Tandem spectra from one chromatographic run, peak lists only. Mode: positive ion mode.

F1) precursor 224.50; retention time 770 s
strong (>30%): 181.087
medium (5-30%): 91.054 105.035 130.066 139.040 145.106 149.023 153.057 159.067 163.076 182.089 205.161
weak (<5%): 69.071 81.072 95.085 117.068 129.069 133.106 135.044 135.081 141.001 147.122 149.096 149.134 151.133 152.053 173.077 177.060 177.121 183.096 204.118 213.156 217.110 219.178 220.185 221.072

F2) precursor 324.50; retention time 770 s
strong (>30%): 219.057 243.147 281.128 296.137 297.138 303.170 314.151 315.140 320.293 321.150
medium (5-30%): 129.063 171.112 187.114 201.049 201.126 211.143 212.096 215.118 240.100 255.149 271.129 283.164 289.180 290.188 291.234 295.194 297.256 299.140 300.121 302.279 304.158 309.212 313.153 316.241 318.206 321.266

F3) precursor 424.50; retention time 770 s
strong (>30%): 337.250 353.230 354.269 381.313 408.301 410.155 412.280 414.297
medium (5-30%): 149.024 157.094 171.121 227.142 229.141 293.201 295.102 295.220 299.140 319.243 339.265 341.257 365.177 373.241 387.244 389.279 390.309 401.223 404.225 407.224 410.288 411.171 411.337 415.305 416.316 417.161 417.246 418.246

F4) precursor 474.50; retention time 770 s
strong (>30%): 464.283 465.288
medium (5-30%): 126.021 175.146 201.163 208.064 215.179 321.258 339.268 340.270 412.283 466.286 467.293
weak (<5%): 121.100 133.100 135.116 147.115 149.131 159.115 161.131 177.125 189.162 243.210 262.108 288.125 302.140 314.138 322.259 341.016 354.173 356.181 368.185 382.205 429.085 430.294 445.121

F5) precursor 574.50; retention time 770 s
strong (>30%): 560.244 561.246
medium (5-30%): 299.143 538.253 562.236 563.245 568.256 569.217
weak (<5%): 285.128 347.224 375.247 387.210 464.283 490.216 539.257 540.262 551.237 551.317 553.234 554.235 557.306 558.341 559.355 562.327 564.252 566.291 569.301 570.326 571.263

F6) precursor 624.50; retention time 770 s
strong (>30%): 299.137 355.065 371.193 381.312 399.323 414.299 417.335 557.339 560.237 575.357 576.213 593.364 610.176 611.187 611.371 619.345 620.347
medium (5-30%): 300.143 317.184 356.073 372.196 382.312 400.327 415.307 427.146 429.163 433.330 435.343 558.353 576.353 577.225 612.183 612.366 613.175 617.322 621.292

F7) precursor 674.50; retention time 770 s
strong (>30%): 299.139 429.168 667.347 668.356
medium (5-30%): 300.144 315.104 333.109 430.166 464.287 491.316 511.200 529.210 530.215 560.241 576.216 578.208 587.207 629.222 631.240 647.237 649.253 650.261 651.246 651.370 652.381 657.258 657.333 661.305 662.287 663.278 664.306 665.245 665.313 666.253 669.340 671.214

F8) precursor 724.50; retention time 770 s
strong (>30%): 499.115 576.219 703.204 704.205 719.237 720.239 721.225
medium (5-30%): 86.097 120.081 129.103 159.095 311.020 464.287 467.134 500.115 515.111 577.211 578.212 669.203 701.236 701.345 702.235 705.220 705.292 705.380 706.313 708.109 709.313 709.372 711.263 712.381 716.385 717.739 719.357 719.552 722.215

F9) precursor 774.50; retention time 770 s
strong (>30%): 70.066 86.097 120.082 129.103 130.063 159.093 464.285 465.281 482.292 517.331 538.257 683.867 754.385 762.904 763.398
medium (5-30%): 84.044 500.302 522.278 540.268 560.245 576.216 627.320 655.346 684.365 704.371 719.389 720.382 737.369 758.931 759.441 763.910 764.414 765.922 768.447 772.930

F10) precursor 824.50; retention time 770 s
strong (>30%): 70.066 86.097 120.082 129.103 130.065 159.093 217.086 464.278 538.265 576.217 683.871 762.907 763.411 803.409 805.476 807.942 810.450 812.429 814.462 819.979 821.453 822.449 822.960 824.492
medium (5-30%): 627.326 763.914 807.413 820.906 822.107

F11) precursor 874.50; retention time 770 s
strong (>30%): 86.096 120.081 129.102 159.093 464.282 762.902 847.472 852.537 853.038 853.243 853.812 854.238 854.332 855.596 858.446 859.187 859.474 860.484 864.239 864.489 866.682 868.216 868.420 869.458 870.665

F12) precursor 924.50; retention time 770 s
strong (>30%): 120.082 129.102 763.404 906.505 906.733 907.499 908.014 908.232 908.839 909.306 909.428 909.556 910.465 910.616 910.793 911.247 912.109 912.248 913.330 913.465 913.543 914.629 914.782 917.346 921.469

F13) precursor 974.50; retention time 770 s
strong (>30%): 464.286 482.296 971.986
medium (5-30%): 465.292 483.291 500.306 953.527 954.860 955.028 955.254 956.263 956.406 956.545 957.505 957.635 958.389 959.026 960.321 960.502 967.592 968.507 969.094 969.185 969.384 970.227 970.481 970.633 970.753 971.464 971.535 971.630 971.773 972.167 972.297 972.493 972.989

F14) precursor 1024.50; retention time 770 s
strong (>30%): 464.286 465.289 538.262 999.611 1000.615 1001.615 1002.609 1005.316 1006.688 1006.824
medium (5-30%): 466.286 482.298 483.300 500.311 501.307 522.289 539.265 1003.642 1004.938 1005.072 1005.163 1005.450 1006.042 1006.417 1006.544 1007.346 1007.802 1008.013 1008.178 1008.352 1009.061 1009.582 1016.621 1021.588 1022.567 1024.506

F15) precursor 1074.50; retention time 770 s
strong (>30%): 538.258 560.245 576.217 577.210 999.600 1000.590 1037.555 1042.347 1054.582 1059.345 1059.520 1060.544 1060.933 1061.161 1061.531 1062.473 1062.792 1063.186 1064.049
medium (5-30%): 1001.605 1043.893 1060.794 1062.258 1062.586 1062.669 1063.420 1065.405 1065.562 1071.588

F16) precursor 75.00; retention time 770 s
strong (>30%): 59.050
medium (5-30%): 51.020 53.003 60.055 60.081 69.047 70.066
weak (<5%): 53.040 55.053 61.024 65.039 72.086

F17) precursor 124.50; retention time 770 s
strong (>30%): 55.054 58.067 59.049 59.072 65.039 70.065 72.080 73.065 77.038 91.054 107.087 118.088 121.031
medium (5-30%): 51.025 57.071 61.032 69.035 74.063 79.055 80.049 84.043 84.960 93.050 93.065 94.057 106.069 108.083 109.010 109.074 109.105 114.090 115.056 120.084 121.098 122.080 122.097

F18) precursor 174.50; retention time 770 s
strong (>30%): 130.067
medium (5-30%): 53.039 56.943 59.049 65.040 77.039 79.056 84.079 91.055 93.070 98.956 103.055 105.034 105.071 107.083 111.117 116.058 118.051 119.087 127.056 128.049 131.070 132.091 133.066 135.046 135.099 141.067 145.073 149.026 155.101 156.080 157.093 160.104 162.113 163.041 163.077

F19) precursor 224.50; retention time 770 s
strong (>30%): 181.088
medium (5-30%): 91.054 105.035 121.100 130.066 133.101 139.039 149.022 153.056 159.067 163.076 182.090 205.160 206.160 217.112 219.176 220.181
weak (<5%): 95.085 105.071 115.056 117.068 119.088 121.029 129.069 131.079 135.082 145.101 175.149 181.010 189.143 191.079 191.143 203.145 209.118 213.155 221.186

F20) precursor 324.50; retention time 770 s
strong (>30%): 296.137 303.166 314.148 315.135 316.245
medium (5-30%): 85.025 171.123 173.136 180.102 201.051 219.057 225.107 243.151 249.147 251.191 252.119 253.131 255.154 259.201 268.143 280.111 281.116 291.238 295.226 297.148 301.101 301.185 309.136 311.183 313.150 314.237 316.142 317.247 319.128 320.294 321.281

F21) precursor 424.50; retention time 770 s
strong (>30%): 185.116 337.254 354.275 412.286 414.307
medium (5-30%): 95.086 133.100 159.117 165.086 171.112 207.034 221.081 227.134 227.180 269.151 295.199 319.246 321.244 339.263 341.017 341.244 381.312 385.160 399.316 401.308 409.167 410.277 412.205 413.140 413.189 413.277 415.312 417.336 418.260 420.219 421.201

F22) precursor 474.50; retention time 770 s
strong (>30%): 464.283 465.289
medium (5-30%): 126.023 161.134 175.149 201.166 208.065 215.181 288.129 302.143 321.259 339.270 340.273 382.205 466.288 467.289
weak (<5%): 121.101 133.102 135.118 147.117 149.134 159.118 177.129 189.163 202.168 203.180 211.148 243.212 262.112 314.143 316.159 322.264 328.158 354.174 356.187 412.289

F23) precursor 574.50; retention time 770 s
strong (>30%): 560.241 561.246
medium (5-30%): 285.120 299.137 562.239 563.253 568.237 569.248
weak (<5%): 286.126 287.141 300.140 301.151 347.219 464.287 538.254 539.259 540.246 550.240 553.290 554.218 555.245 557.335 558.357 564.247 565.275 567.282 570.216 570.300 572.236

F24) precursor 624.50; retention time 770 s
strong (>30%): 299.138 355.070 371.197 381.313 382.316 399.325 414.301 417.340 560.242 575.355 576.211 593.370 610.183 611.184 611.372 612.177 619.352 620.352
medium (5-30%): 221.084 300.144 301.149 317.184 356.067 372.207 400.333 427.150 429.167 432.303 433.326 557.352 558.348 576.364 612.383 617.332 619.209 621.355

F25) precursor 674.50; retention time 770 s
strong (>30%): 299.141 315.097 429.165 667.343 668.345
medium (5-30%): 333.107 430.172 443.147 464.282 491.314 511.196 512.201 529.208 530.210 576.213 577.212 578.216 629.215 631.229 647.224 649.254 651.256 651.366 653.302 657.330 661.277 662.303 663.279 664.305 665.244 666.249 669.193 669.343 670.356 671.206 672.206

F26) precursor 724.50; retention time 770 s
strong (>30%): 499.110 576.216 703.198 704.225 719.233 720.242 721.219
medium (5-30%): 86.095 120.083 129.103 159.092 245.075 311.022 480.287 500.110 501.110 515.109 517.129 577.212 669.198 696.356 701.219 701.356 702.216 702.668 705.203 705.276 706.320 711.114 712.354 714.299 714.427 715.296 716.445 718.273 722.217

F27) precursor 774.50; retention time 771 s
strong (>30%): 70.066 86.098 120.080 129.103 130.061 159.092 464.286 500.304 517.327 538.256 758.403 762.890 763.398
medium (5-30%): 136.075 217.082 465.282 482.290 518.332 522.292 560.237 576.210 627.321 683.870 684.351 719.381 753.395 755.364 759.401 763.907 765.389

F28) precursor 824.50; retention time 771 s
strong (>30%): 70.066 86.098 120.081 129.104 130.060 159.093 217.084 464.285 538.261 576.215 719.883 762.897 763.408 783.431 789.577 801.415 804.428 806.742 808.412 809.489 812.450 813.418 815.440 816.430 818.705 819.452 819.925 820.433 821.421 821.772

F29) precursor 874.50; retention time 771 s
strong (>30%): 86.097 120.081 129.102 159.093 464.281 576.212 762.910 763.401 851.936 853.138 853.820 854.240 854.347 855.459 855.656 856.688 857.437 859.791 863.488 864.491 866.904 868.129 868.334 869.503 870.477 871.472 871.871 872.804

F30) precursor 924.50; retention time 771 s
strong (>30%): 120.079 159.093 906.649 908.019 908.144 908.934 909.358 909.477 909.588 910.456 910.607 910.753 910.834 911.044 911.727 911.998 912.280 912.496 913.402 914.660 915.966 916.682 922.508

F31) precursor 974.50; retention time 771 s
strong (>30%): 464.284 482.294 956.252 969.195 970.444 970.578 970.741 971.936 972.173
medium (5-30%): 465.288 500.310 952.017 953.507 954.968 955.056 956.460 957.381 957.672 959.061 960.333 962.266 967.643 968.687 969.050 970.121 971.220 971.293 971.606 971.754 972.685 972.928

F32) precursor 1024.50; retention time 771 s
strong (>30%): 464.282 465.287 482.295 538.262 999.602 1000.610 1001.604 1006.762 1008.133 1021.585
medium (5-30%): 466.286 483.294 500.303 522.287 539.261 540.264 1002.611 1003.591 1003.802 1004.967 1005.086 1005.205 1005.343 1005.489 1006.251 1006.453 1007.185 1007.653 1008.555 1009.036 1009.519 1009.768 1011.037 1011.892 1013.960 1022.581

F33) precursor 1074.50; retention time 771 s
strong (>30%): 538.259 560.241 576.216 999.594 1000.591 1037.557 1055.397 1059.547 1060.534 1060.901 1061.047 1062.228 1062.409 1062.550 1063.882 1064.122 1065.581
medium (5-30%): 1051.382 1054.838 1062.693 1063.028 1063.447 1065.268 1069.552

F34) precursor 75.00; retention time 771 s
strong (>30%): 59.050
medium (5-30%): 51.021 53.002 53.039 60.048 61.030 61.040 70.065
weak (<5%): 55.055 58.060 69.046

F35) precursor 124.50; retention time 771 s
strong (>30%): 58.066 59.048 118.086
medium (5-30%): 51.023 53.039 55.017 55.056 59.073 60.045 61.030 65.039 66.041 67.055 70.062 71.053 72.079 73.064 77.038 79.053 80.048 84.960 89.053 91.055 92.049 93.062 100.077 101.059 107.085 108.079 109.007 110.074 114.091 115.054 119.083 121.028 122.063

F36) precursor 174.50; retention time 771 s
strong (>30%): 130.066
medium (5-30%): 67.054 70.067 73.065 77.040 84.961 91.056 105.035 106.068 107.088 116.066 120.080 128.051 129.070 131.069 132.079 135.046 135.108 136.077 146.102 149.023 150.032 151.096 152.059 153.074 157.094 158.102 159.082 160.100 161.096 162.057 162.113 163.042 163.075 164.078 171.114

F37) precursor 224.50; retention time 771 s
strong (>30%): 181.085
medium (5-30%): 55.053 77.037 105.032 109.099 121.064 129.070 130.063 131.083 139.036 145.099 149.023 153.053 155.070 159.065 163.075 165.060 177.126 182.088 183.092 205.159 217.104 219.173 220.180 221.184
weak (<5%): 73.065 93.065 95.085 119.085 121.026 142.155 159.113 173.079 206.164 208.167 221.120

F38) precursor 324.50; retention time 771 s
strong (>30%): 296.142 314.147 315.139
medium (5-30%): 137.093 171.100 180.100 197.923 201.052 212.100 219.059 241.104 243.151 253.120 256.117 269.128 271.140 275.193 283.115 287.139 289.188 291.193 297.135 299.141 303.167 304.169 309.218 311.218 313.205 314.228 316.143 316.246 317.123 318.267 320.288 321.154 321.260

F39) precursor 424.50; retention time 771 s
strong (>30%): 341.245 405.211 412.280 414.297 419.210
medium (5-30%): 121.099 131.087 145.097 149.020 173.135 185.113 213.165 221.085 227.186 281.045 295.097 319.238 335.245 341.022 354.275 359.254 363.236 371.252 372.281 395.262 397.355 399.321 406.225 408.305 411.182 413.287 416.290 417.205 418.158 418.275 421.231

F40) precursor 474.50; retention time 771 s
strong (>30%): 464.282 465.288
medium (5-30%): 126.023 161.133 175.148 201.164 208.064 215.181 288.125 321.259 339.270 340.274 466.288 467.282
weak (<5%): 133.102 135.117 147.117 149.134 159.117 177.128 189.163 216.184 229.160 243.212 262.112 302.144 314.145 316.162 322.262 328.157 341.017 354.174 368.188 382.202 412.282 430.300

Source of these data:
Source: Homo sapiens
Instrument: TripleTOF 5600+
Material: serum
Clinical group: NASH with hepatocellular carcinoma
Method: SWATH positive mode
Project: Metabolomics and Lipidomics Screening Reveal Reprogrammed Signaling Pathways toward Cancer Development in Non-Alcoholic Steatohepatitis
